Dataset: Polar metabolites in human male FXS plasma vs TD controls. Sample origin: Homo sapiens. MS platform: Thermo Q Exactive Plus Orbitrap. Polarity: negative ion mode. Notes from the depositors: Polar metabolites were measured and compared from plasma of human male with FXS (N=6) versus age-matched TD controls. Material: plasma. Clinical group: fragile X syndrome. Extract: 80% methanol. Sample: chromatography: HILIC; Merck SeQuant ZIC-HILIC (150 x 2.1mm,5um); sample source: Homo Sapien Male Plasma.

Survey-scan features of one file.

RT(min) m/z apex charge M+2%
1.82 591.391 2.7e5 - -
1.82 391.358 2.4e5 - -
1.82 351.327 2.1e5 - -
1.82 605.406 1.9e5 - -
1.82 577.375 1.7e5 - -
1.82 623.526 1.3e5 - -
1.82 528.414 1.2e5 - -
1.82 530.030 9.9e4 - -
1.84 257.202 5.4e5 2 -
1.84 265.218 5.3e5 2 -
1.84 263.202 3.7e5 - -
1.84 441.395 2.4e5 - -
1.84 149.009 1.8e5 - -
1.84 279.164 1.6e5 - -
1.84 310.252 1.6e5 - -
1.84 435.385 1.1e5 - -
1.85 285.215 8.1e5 2 -
1.85 273.215 7.7e5 2 -
1.85 294.220 7.5e5 2 -
1.85 223.028 6.5e5 - -
1.85 272.207 5.6e5 2 -
1.85 309.280 5.0e5 - -
1.85 515.411 4.8e5 1 -
1.85 531.443 4.4e5 1 -
1.85 402.350 3.7e5 1 -
1.85 500.383 3.3e5 - -
1.85 395.190 3.1e5 - -
1.85 315.254 3.0e5 - -
1.85 587.432 2.6e5 - -
1.85 257.685 2.1e5 - -
1.85 511.071 2.0e5 - -
1.85 275.732 1.8e5 - -
1.85 421.369 1.7e5 - -
1.85 553.428 1.5e5 - -
1.85 271.199 1.4e5 - -
1.85 621.510 1.3e5 - -
1.85 339.327 1.2e5 - -
1.85 487.380 1.2e5 - -
1.85 377.343 1.1e5 - -
1.87 579.500 8.2e5 - -
1.87 244.908 7.4e5 - -
1.87 545.422 7.2e5 - -
1.87 305.249 6.3e5 - -
1.87 261.215 5.8e5 2 -
1.87 329.249 5.6e5 - -
1.87 254.189 5.6e5 - -
1.87 307.264 5.4e5 - -
1.87 216.162 5.3e5 - -
1.87 313.079 4.7e5 - -
1.87 331.264 3.6e5 - -
1.87 230.178 3.5e5 - -
1.87 411.385 3.3e5 1 -
1.87 252.210 2.8e5 - -
1.87 255.698 2.2e5 - -
1.87 748.529 1.6e5 - -
1.87 240.059 1.6e5 - -
1.87 280.205 1.6e5 - -
1.87 433.369 1.3e5 - -
1.87 237.186 7.0e5 2 -
1.87 451.380 6.3e5 1 -
1.87 551.469 5.9e5 1 -
1.87 282.220 5.7e5 2 -
1.87 429.374 4.5e5 - -
1.87 238.194 4.4e5 - -
1.87 546.425 4.3e5 - -
1.87 266.189 4.2e5 2 -
1.87 609.474 4.1e5 1 -
1.87 293.212 4.0e5 - -
1.87 505.427 3.5e5 1 -
1.87 397.369 3.1e5 - -
1.87 248.902 3.1e5 - -
1.87 397.332 2.7e5 - -
1.87 569.479 2.4e5 - -
1.87 241.682 2.4e5 - -
1.87 265.181 2.2e5 - -
1.87 231.186 2.0e5 - -
1.87 497.385 2.0e5 - -
1.87 543.406 1.9e5 - -
1.87 423.385 1.8e5 - -
1.87 301.217 1.7e5 - -
1.87 419.353 1.7e5 - -
1.87 399.327 1.6e5 - -
1.87 284.207 1.3e5 - -
1.87 431.353 8.8e4 - -
1.89 435.348 8.3e5 1 -
1.89 433.333 8.1e5 1 -
1.89 271.228 7.9e5 1 -
1.89 209.154 7.5e5 - -
1.89 246.905 7.2e5 - -
1.89 211.170 7.0e5 - -
1.89 249.186 6.5e5 2 -
1.89 257.183 6.0e5 - -
1.89 499.380 6.0e5 - -
1.89 461.364 5.8e5 - -
1.89 868.572 5.3e5 - -
1.89 91.021 5.3e5 - -
1.89 362.075 5.2e5 - -
1.89 217.170 5.0e5 - -
1.89 235.170 4.9e5 - -
1.89 866.557 4.8e5 1 -
1.89 536.404 4.6e5 - -
1.89 485.386 4.5e5 - -
1.89 229.170 4.5e5 2 -
1.89 267.233 4.3e5 - -
1.89 459.348 3.8e5 1 -
1.89 871.591 3.0e5 - -
1.89 463.379 2.7e5 - -
1.89 527.411 2.3e5 - -
1.89 409.369 2.3e5 - -
1.89 275.194 2.3e5 - -
1.89 239.201 2.0e5 - -
1.89 361.166 1.6e5 - -
1.89 304.735 1.5e5 - -
1.89 565.448 8.2e5 1 -
1.89 230.160 6.9e5 2 -
1.89 523.438 5.6e5 1 -
1.89 533.385 5.6e5 1 -
1.89 437.364 5.1e5 1 -
1.89 471.348 4.9e5 - -
1.89 477.396 4.9e5 1 -
1.89 695.466 3.9e5 1 -
1.89 299.259 3.8e5 - -
1.89 439.379 3.7e5 - -
1.89 421.060 3.7e5 - -
1.89 469.354 3.5e5 - -
1.89 580.503 3.5e5 - -
1.89 404.067 3.4e5 - -
1.89 563.432 3.4e5 1 -
1.89 226.175 3.1e5 - -
1.89 698.487 3.0e5 - -
1.89 454.362 2.8e5 - -
1.89 447.134 2.7e5 - -
1.89 611.489 2.6e5 - -
1.89 607.459 2.5e5 1 -
1.89 224.160 2.0e5 - -
1.89 455.375 1.9e5 - -
1.89 297.047 1.9e5 - -
1.89 399.221 1.9e5 - -
1.89 531.370 1.9e5 - -
1.89 479.411 1.4e5 - -
1.89 306.252 1.4e5 - -
1.91 162.066 6.9e5 - -
1.91 173.082 6.8e5 - -
1.91 423.349 6.5e5 1 -
1.91 146.071 6.3e5 - -
1.91 173.046 5.5e5 - -
1.91 219.167 5.5e5 - -
1.91 183.067 5.2e5 - -
1.91 225.089 4.8e5 - -
1.91 847.591 4.6e5 - -
1.91 158.046 4.2e5 - -
1.91 119.024 4.2e5 - -
1.91 100.039 4.0e5 - -
1.91 313.239 4.0e5 - -
1.91 201.077 4.0e5 - -
1.91 135.055 3.9e5 - -
1.91 411.348 3.9e5 - -
1.91 212.094 3.8e5 - -
1.91 161.082 3.7e5 - -
1.91 123.019 3.6e5 - -
1.91 420.320 3.6e5 - -
1.91 225.167 3.5e5 - -
1.91 151.050 3.4e5 - -
1.91 422.336 3.4e5 - -
1.91 171.102 3.2e5 - -
1.91 135.030 3.2e5 - -
1.91 89.013 3.1e5 - -
1.91 228.089 3.0e5 - -
1.91 215.154 3.0e5 - -
1.91 152.046 2.8e5 - -
1.91 165.077 2.7e5 - -
1.91 138.030 2.5e5 - -
1.91 239.105 2.4e5 - -
1.91 243.168 1.8e5 - -
1.92 405.301 4.8e5 - -
1.92 361.081 4.3e5 - -
1.92 267.699 4.0e5 - -
1.92 672.470 3.8e5 1 -
1.92 505.354 3.0e5 - -
1.92 553.410 3.0e5 - -
1.92 487.343 2.7e5 - -
1.92 285.124 2.4e5 - -
1.92 276.202 2.4e5 - -
1.92 479.375 2.2e5 - -
1.92 374.057 2.2e5 - -
1.92 462.367 2.0e5 - -
1.92 330.252 2.0e5 - -
1.92 549.380 1.8e5 - -
1.92 486.389 1.7e5 - -
1.92 411.185 1.3e5 - -
1.92 545.205 1.1e5 - -
1.94 147.067 8.3e5 - -
1.94 451.343 7.4e5 1 -
1.94 431.317 6.8e5 1 -
1.94 189.077 6.7e5 - -
1.94 172.062 6.5e5 - -
1.94 177.077 6.0e5 - -
1.94 453.359 5.9e5 - -
1.94 149.046 5.3e5 - -
1.94 187.062 5.2e5 - -
